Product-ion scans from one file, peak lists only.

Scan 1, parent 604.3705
tall: 581.3305	596.2110	602.3550
medium: 480.9654	584.2520

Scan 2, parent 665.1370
tall: 536.0930

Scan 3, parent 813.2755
tall: 718.3177
medium: 545.0605	704.2996	788.2808
short: 118.0864	551.0133	683.0919	707.2654	713.1676	728.2758	758.1168

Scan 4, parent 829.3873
tall: 318.1818

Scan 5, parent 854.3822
tall: 318.1818
short: 359.2736	379.2415

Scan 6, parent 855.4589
tall: 344.2542
medium: 213.1599
short: 231.1707	366.2011

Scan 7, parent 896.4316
tall: 359.2736	379.2415	533.1461
medium: 469.2154
short: 358.4316

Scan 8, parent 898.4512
tall: 359.2736	379.2415	533.1461
medium: 898.4469
short: 358.4316

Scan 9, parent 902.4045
tall: 318.1818
medium: 213.1599
short: 366.2011

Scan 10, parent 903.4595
tall: 318.1818
short: 359.2736	379.2415

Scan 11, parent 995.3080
tall: 534.1945	559.1888
medium: 543.1944
short: 433.1581	878.4793

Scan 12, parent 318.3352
tall: 176.0699
medium: 287.0996	306.1065

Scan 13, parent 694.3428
tall: 216.1241	298.2019	499.3012	633.2523
medium: 609.2889
short: 285.1809	565.2612	615.2415

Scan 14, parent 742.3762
tall: 713.4232
medium: 216.1241
short: 298.2019	499.3012

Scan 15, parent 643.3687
tall: 446.0410	557.2412

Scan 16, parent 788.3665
tall: 709.2510	780.3164
medium: 612.1156

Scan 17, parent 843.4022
tall: 205.0974	350.2067
medium: 289.1751	533.1461

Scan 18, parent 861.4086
tall: 313.1550
medium: 350.2067
short: 507.2315	539.1667

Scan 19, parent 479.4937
tall: 333.1294

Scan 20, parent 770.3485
tall: 736.3267
short: 520.1954	709.2510

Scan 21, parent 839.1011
tall: 736.3267	811.4092

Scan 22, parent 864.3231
tall: 336.1908	700.3045	736.3267	756.2968	811.4092
medium: 656.2464	750.3383
short: 545.0621	864.3189

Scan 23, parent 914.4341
tall: 336.1908	403.2337
medium: 380.2167	841.3243
short: 295.1644	520.1954	671.1265	698.2188	872.2524	873.4132

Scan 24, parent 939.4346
tall: 336.1908	403.2337
medium: 380.2167
short: 671.1265	698.2188	873.4132

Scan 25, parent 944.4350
tall: 336.1908
short: 671.1265	698.2188	714.4226

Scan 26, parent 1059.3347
tall: 408.2478
medium: 683.0930	1059.3289

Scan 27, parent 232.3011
tall: 130.0654	160.0755	223.0860

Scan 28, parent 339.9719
tall: 189.0108

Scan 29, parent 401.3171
tall: 121.0663	218.0818	243.0894	292.1191	341.1466	377.1465
medium: 322.0969	359.1363	374.1253	383.1357
short: 274.0702	315.1023	372.0730	390.1518

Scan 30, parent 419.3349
tall: 218.0818	243.0894	292.1191	377.1465	401.1478
medium: 264.0874	322.0969	383.1357
short: 413.1629

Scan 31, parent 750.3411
tall: 700.3045	718.2681	743.2634	750.3383
medium: 656.2464
short: 566.1647	706.3410	707.2675	731.3081

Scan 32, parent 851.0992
tall: 756.2968
medium: 750.3383
short: 762.3019

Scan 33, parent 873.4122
tall: 336.1908
medium: 866.3004

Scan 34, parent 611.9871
tall: 577.1333

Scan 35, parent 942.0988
tall: 528.0696

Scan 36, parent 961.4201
tall: 408.2478
medium: 683.0930
short: 961.4160

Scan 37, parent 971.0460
tall: 866.3004
short: 528.0696

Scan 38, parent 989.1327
tall: 408.2478
medium: 683.0930

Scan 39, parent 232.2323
tall: 130.0654	160.0755	223.0860
medium: 83.0130
short: 223.0246

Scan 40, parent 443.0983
tall: 268.0147	312.0048

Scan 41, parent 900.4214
tall: 720.9207
short: 832.3380

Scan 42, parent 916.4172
tall: 408.2478
medium: 683.0930
short: 528.0696

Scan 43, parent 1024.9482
tall: 666.9967	687.9742	972.0317	994.0134	1024.9462
medium: 389.2168	461.1526	541.9761	681.9865
short: 659.9800	692.9221

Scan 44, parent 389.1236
tall: 254.0092	322.0351	349.9378	350.9453
medium: 389.1236

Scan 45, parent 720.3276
tall: 637.9986	665.9945
medium: 525.9874	553.9993	582.0030	610.0034	658.2583	697.2611	718.2681
short: 340.1865	497.9895	517.2647	584.1785	634.3831	664.2544	677.2672	685.2596	700.2512

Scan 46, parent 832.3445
tall: 389.2168	532.1367	541.9761	561.0925	666.9967	681.9865	772.2964	814.2895
medium: 571.1860	832.3380
short: 765.3255	788.3220	790.3020

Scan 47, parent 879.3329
tall: 389.2168	442.1841	461.1526	532.1367	541.9761	681.9865	849.2304
medium: 659.9800
short: 866.2963

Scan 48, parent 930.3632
tall: 720.9207	877.2273
short: 532.1367	541.9761	571.1860	666.9967	681.9865	687.9742	772.2964	849.2304	876.2352

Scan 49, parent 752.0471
tall: 752.0459
medium: 209.0378	451.9830	495.9729	750.0481
short: 250.0402	294.0653	308.0691	352.0594	407.9921	723.0896

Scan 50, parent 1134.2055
tall: 717.2133

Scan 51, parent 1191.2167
tall: 543.1942	1191.2136
medium: 1161.2083
short: 862.1479

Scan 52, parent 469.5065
tall: 315.0863	425.2296
medium: 441.3073
short: 316.0251	457.1055	463.1330

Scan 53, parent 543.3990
tall: 443.1427	525.1872
medium: 383.1101	400.1360	426.1157
short: 287.1963

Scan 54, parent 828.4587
tall: 621.1137
medium: 603.1024	612.1186
short: 552.0951

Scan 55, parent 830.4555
tall: 612.1186	815.2452
medium: 552.0951

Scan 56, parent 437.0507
tall: 273.0530	275.0119

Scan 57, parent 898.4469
tall: 358.2698	376.2220	378.2383
medium: 213.1602	227.1759	621.1137
short: 185.1649	199.1807	878.4759	898.4452

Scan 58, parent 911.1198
tall: 621.1137
medium: 603.1024	612.1186
short: 552.0951	642.0273

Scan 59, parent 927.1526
tall: 378.2383
medium: 185.1649	621.1137	815.2452
short: 265.1537	352.1642	469.2159	603.1024	612.1186	642.0273	839.4395	898.4452

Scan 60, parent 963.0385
tall: 213.1602	358.2698	378.2383
short: 199.1807	461.1526	898.4452	963.0371

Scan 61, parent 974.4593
tall: 358.2698	376.2220
medium: 227.1759
short: 199.1807	878.4759

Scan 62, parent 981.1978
tall: 621.1137	815.2452
medium: 210.1125	265.1537	352.1642	469.2159	603.1024	612.1186
short: 642.0273	948.0658

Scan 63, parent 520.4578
tall: 72.9374	112.9572	122.9773
medium: 109.9697	126.9832	153.9805	177.9946
short: 68.0497	163.0032	189.9582	241.0270

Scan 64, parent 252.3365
tall: 234.1164
medium: 136.0402	220.0875
short: 107.0377	234.2459

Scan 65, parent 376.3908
tall: 70.0654	229.1556	362.1376
medium: 351.1368	364.1899
short: 85.0650	300.9447	336.1513	350.1037	354.1337	364.0030

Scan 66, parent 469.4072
tall: 315.0863	425.2296
medium: 438.1485	441.3073
short: 316.0251	457.1055	463.1330

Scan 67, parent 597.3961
tall: 315.1338	483.1716	562.1003	572.3182
medium: 184.1330	413.2278	501.0732	530.0741
short: 477.0715	543.0825	571.2647	589.2733

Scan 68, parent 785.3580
tall: 265.1537	561.0916	768.2553

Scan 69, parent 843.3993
tall: 323.1966
medium: 621.1137
short: 210.1125	265.1537	352.1642	469.2159	561.0916

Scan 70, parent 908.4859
tall: 323.1966
short: 210.1125	352.1642	469.2159	642.0273

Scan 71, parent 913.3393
tall: 358.2698	376.2220	378.2383
medium: 227.1759	621.1137
short: 185.1649	265.1537	352.1642	612.1186

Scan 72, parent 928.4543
tall: 323.1966	376.2220
medium: 621.1137
short: 210.1125	352.1642

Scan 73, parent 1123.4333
tall: 306.1916

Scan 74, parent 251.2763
tall: 77.0387	234.1164
medium: 136.0402
short: 107.0377	172.0758	242.1760
